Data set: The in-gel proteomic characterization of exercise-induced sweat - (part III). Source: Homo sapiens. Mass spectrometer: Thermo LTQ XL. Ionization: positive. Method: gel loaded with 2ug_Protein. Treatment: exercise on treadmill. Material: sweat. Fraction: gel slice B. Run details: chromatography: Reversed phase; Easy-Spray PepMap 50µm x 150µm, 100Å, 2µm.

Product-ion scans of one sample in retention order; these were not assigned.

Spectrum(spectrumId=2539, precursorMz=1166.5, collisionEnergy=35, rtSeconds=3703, peakList=[(1150.7, 999), (1144.0, 936), (1130.8, 708), (1146.6, 664), (1148.2, 526), (1139.0, 479), (1142.5, 441), (1140.0, 428), (1141.2, 389), (1145.1, 332), (1050.1, 306), (921.1, 280), (1031.5, 258), (1085.7, 231), (1151.7, 207), (1108.0, 206), (1146.0, 197), (1043.2, 196), (1138.2, 178), (1147.3, 177)])

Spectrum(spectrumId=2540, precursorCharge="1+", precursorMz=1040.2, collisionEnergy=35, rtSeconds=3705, peakList=[(1015.0, 999), (1022.0, 476), (1016.4, 432), (1025.8, 271), (1010.8, 264), (1013.0, 264), (986.8, 224), (1004.2, 201), (1008.9, 200), (1000.4, 154), (1017.3, 149), (1005.2, 140), (1011.8, 140), (1009.6, 135), (1007.8, 132), (982.3, 132), (1019.7, 123), (997.5, 120), (906.7, 120), (962.7, 116), (926.0, 113), (842.4, 110)])

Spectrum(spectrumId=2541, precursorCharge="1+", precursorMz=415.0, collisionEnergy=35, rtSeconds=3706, peakList=[(327.0, 999), (344.7, 119), (396.8, 95), (396.1, 36), (399.0, 22), (397.6, 19), (355.9, 19), (370.8, 18), (368.9, 18), (395.0, 16), (373.6, 14), (354.1, 14), (386.1, 13)])

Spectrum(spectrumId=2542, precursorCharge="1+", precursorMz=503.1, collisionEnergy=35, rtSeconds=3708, peakList=[(281.0, 999), (484.8, 232), (415.2, 230), (221.1, 100), (341.1, 87), (298.9, 82), (444.1, 77), (459.0, 55), (466.8, 49), (414.6, 47), (265.1, 43), (461.3, 42), (457.4, 40), (456.8, 34), (486.0, 30), (465.0, 28), (411.7, 27), (317.0, 25), (475.1, 25), (462.2, 24), (493.4, 23), (327.1, 22)])

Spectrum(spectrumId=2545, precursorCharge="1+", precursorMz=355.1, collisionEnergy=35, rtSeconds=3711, peakList=[(267.0, 999), (284.9, 131), (336.9, 54), (339.1, 45), (269.2, 14)])

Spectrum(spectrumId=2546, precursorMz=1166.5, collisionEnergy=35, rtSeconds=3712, peakList=[(1139.0, 999), (1136.8, 335), (1130.1, 241), (1144.7, 208), (1148.8, 194), (1134.5, 171), (1125.1, 159), (1141.1, 147), (1142.8, 147), (1131.2, 126), (1113.7, 124), (1153.5, 111), (919.6, 101), (1139.8, 99), (1052.5, 98), (933.6, 97), (1015.2, 96)])

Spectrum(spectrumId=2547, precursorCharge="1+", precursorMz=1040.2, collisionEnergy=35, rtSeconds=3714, peakList=[(1014.7, 999), (1025.4, 650), (1026.7, 607), (1012.3, 300), (993.6, 276), (989.3, 242), (941.1, 233), (1027.6, 225), (1015.5, 195), (949.9, 189), (983.0, 189), (997.7, 181), (912.8, 177), (1020.6, 171), (846.4, 168), (720.8, 166), (1017.9, 165), (786.3, 145), (844.7, 143), (826.9, 143), (1021.4, 126), (979.4, 124)])

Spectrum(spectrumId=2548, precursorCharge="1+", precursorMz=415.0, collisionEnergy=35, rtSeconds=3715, peakList=[(327.0, 999), (397.0, 108), (344.9, 76), (396.1, 60), (399.2, 45), (344.1, 36), (356.0, 15), (373.9, 15), (387.1, 11), (415.1, 11), (394.7, 11)])

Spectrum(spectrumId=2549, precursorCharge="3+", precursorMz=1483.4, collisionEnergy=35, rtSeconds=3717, peakList=[(1464.2, 999), (1466.0, 744), (1565.5, 620), (1674.6, 608), (1463.5, 526), (1689.0, 481), (1963.5, 477), (1856.3, 436), (1624.6, 426), (1403.8, 399), (1413.0, 396), (1848.2, 369), (1725.1, 361), (1765.3, 352), (974.6, 339), (1359.0, 338), (1204.4, 336), (1647.9, 310), (1525.5, 281), (716.8, 234), (1229.6, 225), (1614.6, 216)])

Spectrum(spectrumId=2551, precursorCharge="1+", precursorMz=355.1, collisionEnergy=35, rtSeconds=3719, peakList=[(267.0, 999), (284.9, 144), (336.9, 44), (339.1, 38), (269.0, 13)])

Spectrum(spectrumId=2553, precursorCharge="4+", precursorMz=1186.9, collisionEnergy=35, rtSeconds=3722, peakList=[(1279.0, 999), (1168.0, 593), (1322.0, 540), (1269.6, 509), (1604.9, 498), (1370.6, 258), (892.4, 250), (1122.3, 246), (1097.2, 194), (1112.9, 186), (1153.7, 170), (1138.6, 152), (1059.3, 105), (1129.0, 99), (1168.8, 98), (1187.1, 97), (1201.9, 94), (1241.2, 91), (1375.8, 81), (1637.9, 77), (1386.8, 73), (1360.7, 67)])

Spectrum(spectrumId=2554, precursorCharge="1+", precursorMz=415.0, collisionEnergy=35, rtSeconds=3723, peakList=[(327.0, 999), (396.9, 130), (344.7, 85), (399.1, 40), (396.3, 39), (368.9, 25), (373.9, 22), (414.9, 18), (370.8, 14), (387.0, 12), (394.8, 11)])

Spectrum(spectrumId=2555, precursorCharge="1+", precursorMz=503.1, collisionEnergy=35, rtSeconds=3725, peakList=[(281.0, 999), (415.1, 235), (484.8, 214), (298.8, 91), (341.0, 87), (221.1, 66), (456.8, 59), (502.9, 32), (265.0, 28), (485.9, 28), (461.6, 24), (493.4, 24), (479.1, 20), (500.0, 18), (298.0, 18), (467.0, 18), (358.3, 16), (281.6, 16), (442.9, 14), (448.9, 13), (441.3, 12), (460.8, 12)])

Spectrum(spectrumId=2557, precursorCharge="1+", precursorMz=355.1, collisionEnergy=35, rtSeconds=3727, peakList=[(267.0, 999), (285.0, 152), (336.9, 45), (339.0, 43), (269.0, 14)])

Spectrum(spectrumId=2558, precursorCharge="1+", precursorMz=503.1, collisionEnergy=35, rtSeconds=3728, peakList=[(281.1, 999), (415.0, 282), (484.4, 110), (485.1, 105), (341.1, 104), (221.1, 76), (298.4, 48), (456.8, 46), (265.1, 41), (461.8, 29), (299.0, 28), (486.0, 22), (327.1, 21), (502.8, 16), (482.8, 15), (249.0, 14), (358.6, 11), (238.9, 11), (146.7, 11), (466.9, 10)])

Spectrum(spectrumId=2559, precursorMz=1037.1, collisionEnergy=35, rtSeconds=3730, peakList=[(1012.8, 999), (1014.8, 896), (1020.1, 699), (1021.3, 636), (1018.6, 230), (801.1, 160), (1016.5, 113), (805.2, 53), (990.3, 46)])

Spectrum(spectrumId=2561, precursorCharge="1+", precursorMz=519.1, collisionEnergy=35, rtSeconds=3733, peakList=[(281.1, 999), (502.9, 500), (500.9, 382), (477.8, 164), (482.6, 164), (501.8, 100), (298.6, 94), (500.2, 93), (220.9, 58), (472.9, 54), (499.1, 53), (455.9, 48), (456.9, 46), (459.6, 43), (433.3, 41), (491.0, 36), (422.7, 36), (510.2, 33), (430.6, 33), (447.0, 32), (474.9, 32), (475.8, 31)])

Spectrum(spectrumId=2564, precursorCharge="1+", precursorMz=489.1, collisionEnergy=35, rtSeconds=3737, peakList=[(401.0, 999), (470.9, 223), (470.2, 80), (452.8, 58), (471.8, 49), (443.1, 40), (418.9, 33), (447.9, 27), (417.9, 26), (416.7, 26), (426.1, 23), (403.2, 22), (434.9, 22), (399.7, 19), (429.0, 17), (461.0, 13), (489.1, 13), (385.3, 12), (401.8, 11), (247.1, 11), (391.0, 10)])

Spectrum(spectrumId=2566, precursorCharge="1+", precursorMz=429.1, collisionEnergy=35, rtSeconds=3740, peakList=[(341.0, 999), (358.7, 90), (410.9, 55), (318.9, 53), (357.7, 34), (392.8, 18), (208.9, 15), (411.9, 14), (325.1, 11)])

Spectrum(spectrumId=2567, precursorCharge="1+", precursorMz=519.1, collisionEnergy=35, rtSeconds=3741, peakList=[(281.1, 999), (500.7, 648), (482.8, 294), (502.8, 238), (415.1, 143), (503.4, 140), (473.0, 98), (472.2, 89), (501.6, 84), (498.7, 81), (425.9, 64), (455.9, 58), (297.5, 53), (464.7, 51), (460.0, 43), (477.6, 37), (475.1, 36), (431.1, 33), (299.0, 33), (296.2, 29), (457.0, 27), (221.2, 27)])

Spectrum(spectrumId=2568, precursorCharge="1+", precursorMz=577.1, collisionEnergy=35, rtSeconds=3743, peakList=[(221.0, 999), (281.1, 962), (558.8, 938), (355.1, 800), (415.0, 767), (489.1, 339), (540.5, 276), (531.2, 244), (249.2, 177), (557.8, 162), (535.8, 146), (517.2, 139), (267.3, 127), (518.0, 121), (559.7, 120), (209.2, 110), (432.4, 99), (503.0, 96), (522.2, 82), (546.6, 79), (353.8, 72), (364.3, 61)])

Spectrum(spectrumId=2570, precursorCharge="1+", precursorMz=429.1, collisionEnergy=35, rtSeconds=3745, peakList=[(341.0, 999), (358.8, 80), (318.8, 60), (411.0, 45), (357.7, 26), (410.3, 17), (387.8, 11)])

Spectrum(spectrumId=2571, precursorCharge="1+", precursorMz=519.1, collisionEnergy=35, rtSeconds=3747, peakList=[(281.1, 999), (503.0, 488), (500.8, 418), (501.8, 214), (482.8, 117), (472.8, 105), (455.7, 97), (483.7, 81), (498.8, 69), (485.2, 60), (477.3, 56), (298.6, 56), (481.9, 54), (423.9, 49), (478.0, 43), (436.3, 43), (458.9, 40), (491.0, 40), (519.4, 40), (487.0, 38), (433.1, 37), (367.9, 36)])

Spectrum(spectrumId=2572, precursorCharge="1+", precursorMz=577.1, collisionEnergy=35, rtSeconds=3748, peakList=[(355.2, 999), (558.8, 960), (415.1, 494), (221.2, 454), (281.2, 369), (540.9, 295), (557.0, 172), (488.9, 167), (514.2, 167), (531.1, 151), (341.2, 118), (560.6, 102), (559.7, 85), (519.5, 85), (238.5, 84), (462.7, 80), (561.9, 70), (464.0, 69), (267.2, 68), (576.9, 67), (327.0, 62), (268.9, 60)])

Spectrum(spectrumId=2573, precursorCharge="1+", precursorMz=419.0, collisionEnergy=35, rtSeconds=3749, peakList=[(401.0, 999), (330.1, 278), (403.0, 188), (400.3, 156), (329.0, 154), (382.9, 95), (377.7, 73), (418.6, 69), (331.0, 65), (372.9, 52), (344.9, 42), (402.0, 29), (376.0, 27), (374.9, 27), (346.9, 24), (338.6, 24), (390.9, 24), (398.9, 23), (388.8, 23), (324.8, 23), (327.9, 21), (381.8, 18)])

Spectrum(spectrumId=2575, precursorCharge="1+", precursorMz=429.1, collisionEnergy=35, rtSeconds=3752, peakList=[(341.1, 999), (358.6, 98), (319.0, 71), (410.8, 53), (209.1, 19), (357.9, 16), (392.7, 13), (325.0, 11), (147.0, 10)])

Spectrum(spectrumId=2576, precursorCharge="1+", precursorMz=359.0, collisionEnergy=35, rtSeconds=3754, peakList=[(341.0, 999), (270.1, 191), (269.1, 147), (268.3, 101), (327.0, 91), (271.0, 78), (358.9, 58), (342.0, 56), (322.7, 45), (343.0, 42), (288.0, 36), (317.9, 28), (313.0, 25), (330.8, 24), (286.5, 24), (314.9, 22), (289.0, 17), (323.8, 16), (214.8, 14), (287.1, 12), (267.3, 12), (314.0, 10)])

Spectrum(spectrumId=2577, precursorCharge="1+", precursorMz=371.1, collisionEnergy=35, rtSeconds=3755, peakList=[(355.0, 999), (352.9, 141), (147.0, 36), (282.1, 32), (283.1, 29), (259.0, 28), (281.1, 22), (129.1, 21), (334.8, 21), (330.0, 16), (267.1, 13), (240.9, 10)])

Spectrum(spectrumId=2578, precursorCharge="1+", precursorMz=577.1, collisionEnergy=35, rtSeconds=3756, peakList=[(558.7, 999), (355.1, 898), (221.2, 502), (281.2, 307), (414.9, 255), (559.9, 223), (401.1, 202), (489.1, 166), (530.7, 161), (540.7, 157), (265.2, 111), (513.8, 88), (341.1, 80), (567.9, 75), (557.0, 72), (536.1, 67), (528.4, 51), (326.9, 48), (267.1, 46), (248.9, 45), (545.1, 39), (413.2, 38)])

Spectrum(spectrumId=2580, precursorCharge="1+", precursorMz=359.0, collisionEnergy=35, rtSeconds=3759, peakList=[(341.0, 999), (270.0, 184), (269.0, 140), (341.8, 78), (271.0, 71), (327.0, 64), (268.1, 49), (322.9, 47), (317.9, 46), (339.7, 41), (287.8, 39), (343.0, 28), (288.9, 23), (357.5, 22), (312.7, 16), (345.0, 15), (359.4, 13), (331.0, 13), (315.0, 12), (323.7, 10)])

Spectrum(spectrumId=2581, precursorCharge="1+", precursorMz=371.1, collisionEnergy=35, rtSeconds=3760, peakList=[(355.1, 999), (352.8, 150), (129.0, 34), (282.2, 27), (259.1, 27), (353.8, 20), (283.1, 19), (147.0, 15), (240.8, 14), (281.2, 11)])

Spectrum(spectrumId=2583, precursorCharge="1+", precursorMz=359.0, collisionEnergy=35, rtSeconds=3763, peakList=[(341.0, 999), (270.0, 256), (269.0, 145), (271.0, 90), (327.0, 83), (268.0, 65), (342.0, 57), (359.0, 50), (287.1, 39), (318.0, 39), (312.9, 29), (331.0, 20), (343.1, 19), (289.1, 19), (315.6, 13), (288.2, 12), (314.8, 12)])

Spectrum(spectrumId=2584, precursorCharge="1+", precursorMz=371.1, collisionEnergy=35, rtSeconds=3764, peakList=[(355.0, 999), (352.8, 153), (259.1, 26), (282.1, 24), (129.0, 21), (147.0, 19), (283.2, 15), (324.8, 11)])

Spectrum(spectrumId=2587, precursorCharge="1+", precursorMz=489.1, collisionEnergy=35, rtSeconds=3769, peakList=[(401.1, 999), (470.8, 159), (443.0, 49), (447.7, 42), (471.7, 31), (452.8, 30), (418.9, 23), (418.3, 21), (489.2, 17), (468.9, 15), (317.2, 13), (393.1, 12), (246.1, 12), (417.5, 12), (426.4, 11), (433.1, 11), (425.1, 11), (324.8, 10), (460.7, 10)])

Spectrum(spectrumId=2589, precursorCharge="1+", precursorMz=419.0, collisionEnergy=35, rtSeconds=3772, peakList=[(400.8, 999), (403.2, 187), (330.1, 177), (329.0, 98), (327.9, 88), (401.9, 86), (383.0, 79), (418.8, 59), (331.1, 54), (372.9, 45), (398.4, 28), (360.9, 23), (378.0, 23), (416.8, 21), (327.0, 19), (355.8, 18), (390.8, 18), (402.5, 16), (376.0, 15), (348.2, 15), (347.5, 14), (387.2, 12)])

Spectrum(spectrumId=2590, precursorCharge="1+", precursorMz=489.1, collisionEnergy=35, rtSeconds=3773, peakList=[(401.0, 999), (470.7, 133), (471.6, 58), (442.7, 42), (452.8, 25), (418.9, 23), (488.7, 21), (444.4, 21), (416.5, 17), (417.7, 15), (430.7, 14), (246.0, 13), (468.5, 13), (447.6, 12), (418.3, 12), (357.9, 11), (409.0, 11)])

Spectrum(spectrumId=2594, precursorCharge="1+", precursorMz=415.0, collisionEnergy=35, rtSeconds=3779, peakList=[(327.0, 999), (396.8, 152), (344.9, 87), (399.1, 34), (344.0, 30), (397.9, 29), (368.9, 24), (373.8, 15), (406.3, 11)])

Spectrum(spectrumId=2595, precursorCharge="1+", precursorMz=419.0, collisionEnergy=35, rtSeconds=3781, peakList=[(400.9, 999), (330.0, 194), (403.0, 133), (329.1, 115), (331.1, 107), (372.8, 92), (402.0, 75), (382.9, 52), (418.8, 46), (328.1, 39), (381.9, 30), (391.2, 28), (345.9, 23), (348.1, 22), (361.0, 22), (377.9, 21), (390.4, 20), (345.3, 20), (339.1, 20), (392.0, 17), (363.1, 17), (399.1, 15)])

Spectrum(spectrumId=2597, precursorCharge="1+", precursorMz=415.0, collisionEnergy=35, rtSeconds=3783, peakList=[(327.0, 999), (396.8, 142), (344.8, 105), (399.1, 43), (344.1, 26), (415.0, 17), (368.8, 16), (397.8, 14)])

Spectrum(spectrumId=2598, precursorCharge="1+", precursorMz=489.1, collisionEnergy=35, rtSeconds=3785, peakList=[(401.0, 999), (471.0, 220), (442.9, 49), (418.6, 41), (472.0, 35), (452.8, 33), (470.2, 22), (460.9, 21), (443.9, 16), (434.8, 16), (438.4, 16), (416.3, 12), (445.1, 12), (461.8, 11), (448.1, 11), (417.3, 10), (360.9, 10)])

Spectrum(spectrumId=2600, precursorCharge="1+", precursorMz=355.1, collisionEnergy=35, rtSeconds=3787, peakList=[(267.0, 999), (284.9, 138), (339.1, 48), (336.9, 40), (269.0, 16)])

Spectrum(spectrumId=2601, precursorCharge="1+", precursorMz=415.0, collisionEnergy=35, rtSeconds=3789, peakList=[(327.0, 999), (396.9, 157), (344.6, 91), (399.0, 30), (368.8, 22), (414.9, 19), (373.4, 16), (386.9, 16), (398.1, 13), (379.0, 10)])

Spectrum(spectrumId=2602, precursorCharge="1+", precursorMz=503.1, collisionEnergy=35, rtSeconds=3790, peakList=[(281.2, 999), (415.1, 211), (484.9, 144), (221.1, 68), (341.0, 62), (298.4, 55), (265.0, 23), (456.8, 21), (327.0, 21), (461.8, 15), (299.1, 14), (483.0, 14), (503.0, 14), (466.8, 13), (414.4, 12), (249.1, 12), (475.9, 11), (371.0, 11), (486.0, 11)])

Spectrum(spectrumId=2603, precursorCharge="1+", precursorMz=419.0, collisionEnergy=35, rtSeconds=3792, peakList=[(401.0, 999), (330.0, 249), (400.3, 147), (402.9, 146), (329.2, 119), (331.0, 90), (402.0, 78), (328.1, 52), (373.0, 52), (418.8, 52), (382.7, 48), (390.7, 40), (387.0, 35), (347.1, 28), (325.0, 23), (365.1, 23), (345.9, 23), (376.8, 21), (377.9, 21), (375.5, 20), (367.3, 19), (348.6, 19)])

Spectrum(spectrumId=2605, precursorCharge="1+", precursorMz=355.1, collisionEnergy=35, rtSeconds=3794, peakList=[(267.0, 999), (285.0, 131), (336.8, 42), (339.1, 38), (284.4, 14)])

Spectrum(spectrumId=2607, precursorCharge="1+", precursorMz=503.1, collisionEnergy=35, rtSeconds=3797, peakList=[(281.1, 999), (415.1, 250), (341.1, 133), (484.8, 128), (221.1, 73), (298.7, 63), (265.1, 38), (297.7, 32), (485.8, 30), (456.7, 27), (466.9, 18), (461.9, 15), (482.9, 15), (443.0, 14), (358.7, 12)])

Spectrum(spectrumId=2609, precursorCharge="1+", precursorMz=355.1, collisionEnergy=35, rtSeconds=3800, peakList=[(267.0, 999), (284.9, 133), (339.1, 44), (336.9, 36), (269.0, 16)])

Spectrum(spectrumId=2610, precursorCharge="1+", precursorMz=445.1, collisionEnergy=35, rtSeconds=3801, peakList=[(429.0, 999), (341.1, 216), (426.9, 158), (358.6, 20), (399.1, 15), (408.7, 14), (404.0, 12), (445.0, 12), (416.8, 11), (402.1, 10)])

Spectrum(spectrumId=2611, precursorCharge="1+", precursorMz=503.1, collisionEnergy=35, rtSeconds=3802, peakList=[(281.0, 999), (414.9, 236), (298.6, 109), (484.9, 94), (221.1, 80), (341.1, 78), (484.2, 49), (486.1, 38), (265.1, 37), (456.7, 30), (502.8, 28), (466.8, 25), (482.8, 19), (458.7, 16), (249.0, 15), (420.1, 13)])

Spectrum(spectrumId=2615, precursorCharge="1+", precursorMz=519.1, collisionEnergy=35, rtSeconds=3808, peakList=[(281.1, 999), (500.8, 547), (503.0, 454), (482.9, 119), (498.6, 82), (298.5, 72), (455.9, 61), (501.7, 56), (482.1, 56), (361.8, 52), (415.1, 48), (460.6, 44), (492.2, 39), (363.2, 38), (296.8, 37), (419.0, 37), (445.9, 36), (472.7, 34), (500.2, 29), (438.7, 26), (469.2, 24), (493.1, 23)])

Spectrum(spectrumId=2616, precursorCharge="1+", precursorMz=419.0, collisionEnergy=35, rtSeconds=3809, peakList=[(400.9, 999), (330.0, 194), (402.9, 191), (329.1, 134), (331.2, 95), (418.7, 86), (387.0, 66), (372.9, 63), (401.8, 61), (324.8, 47), (377.8, 43), (328.1, 33), (347.7, 28), (398.7, 28), (374.6, 23), (390.9, 22), (375.8, 21), (345.2, 18), (304.7, 17), (360.4, 15), (323.4, 14), (287.0, 12)])

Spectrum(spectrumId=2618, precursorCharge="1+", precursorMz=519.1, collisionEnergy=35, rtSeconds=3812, peakList=[(281.1, 999), (500.7, 469), (503.0, 343), (405.0, 131), (501.3, 119), (475.1, 110), (501.9, 86), (477.9, 71), (499.0, 54), (472.7, 52), (422.3, 43), (473.6, 42), (434.8, 39), (329.5, 38), (425.0, 37), (499.8, 37), (426.1, 36), (482.9, 36), (487.2, 34), (481.1, 32), (504.6, 32), (392.9, 31)])

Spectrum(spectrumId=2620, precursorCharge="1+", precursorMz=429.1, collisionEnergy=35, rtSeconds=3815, peakList=[(341.0, 999), (410.9, 74), (358.7, 73), (318.9, 51), (357.8, 34), (411.8, 12), (428.7, 11)])

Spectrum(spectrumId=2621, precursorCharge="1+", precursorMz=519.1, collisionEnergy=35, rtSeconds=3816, peakList=[(281.0, 999), (503.1, 572), (500.4, 425), (501.3, 292), (472.6, 165), (502.5, 140), (298.6, 129), (482.9, 128), (404.8, 96), (415.1, 67), (473.4, 63), (483.8, 59), (475.6, 54), (376.2, 53), (498.7, 51), (463.4, 50), (481.2, 46), (425.4, 44), (406.1, 38), (297.0, 37), (471.5, 37), (356.4, 36)])

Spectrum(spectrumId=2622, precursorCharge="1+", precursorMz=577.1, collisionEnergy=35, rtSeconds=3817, peakList=[(355.1, 999), (221.2, 872), (281.1, 802), (558.8, 742), (415.1, 474), (489.0, 373), (558.2, 371), (530.6, 205), (531.2, 204), (491.7, 171), (401.1, 145), (559.6, 133), (541.0, 128), (477.0, 127), (298.3, 114), (518.0, 113), (422.1, 106), (462.9, 105), (464.5, 103), (577.0, 99), (514.8, 96), (556.8, 90)])

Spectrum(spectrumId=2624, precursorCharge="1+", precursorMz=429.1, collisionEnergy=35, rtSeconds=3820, peakList=[(341.1, 999), (358.7, 83), (410.8, 76), (319.0, 58), (357.7, 24), (209.0, 13)])

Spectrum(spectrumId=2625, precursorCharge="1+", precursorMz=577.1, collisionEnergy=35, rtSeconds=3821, peakList=[(355.2, 999), (281.1, 656), (558.9, 610), (221.1, 567), (415.1, 432), (489.0, 344), (559.9, 242), (267.2, 215), (540.9, 194), (535.5, 151), (401.1, 131), (476.9, 126), (354.3, 120), (530.8, 106), (576.9, 102), (534.0, 85), (548.5, 78), (295.1, 75), (265.2, 70), (248.8, 66), (285.1, 61), (508.9, 60)])

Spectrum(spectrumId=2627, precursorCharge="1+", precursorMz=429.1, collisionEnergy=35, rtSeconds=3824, peakList=[(341.0, 999), (358.8, 70), (318.9, 48), (410.8, 41), (357.9, 34), (392.9, 11)])

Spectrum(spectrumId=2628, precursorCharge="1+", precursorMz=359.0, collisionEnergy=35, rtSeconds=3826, peakList=[(341.0, 999), (270.0, 279), (269.1, 139), (271.1, 98), (326.9, 96), (358.6, 83), (268.0, 57), (342.1, 53), (286.8, 43), (315.1, 30), (287.9, 30), (342.9, 29), (313.1, 23), (322.9, 22), (330.7, 17), (289.0, 15), (314.3, 14), (318.1, 11), (285.9, 11), (266.9, 10)])

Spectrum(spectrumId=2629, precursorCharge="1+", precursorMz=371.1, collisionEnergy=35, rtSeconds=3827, peakList=[(355.0, 999), (352.9, 134), (129.0, 28), (147.1, 24), (353.9, 23), (259.2, 23), (283.1, 19), (281.1, 16), (282.1, 13), (240.9, 10)])
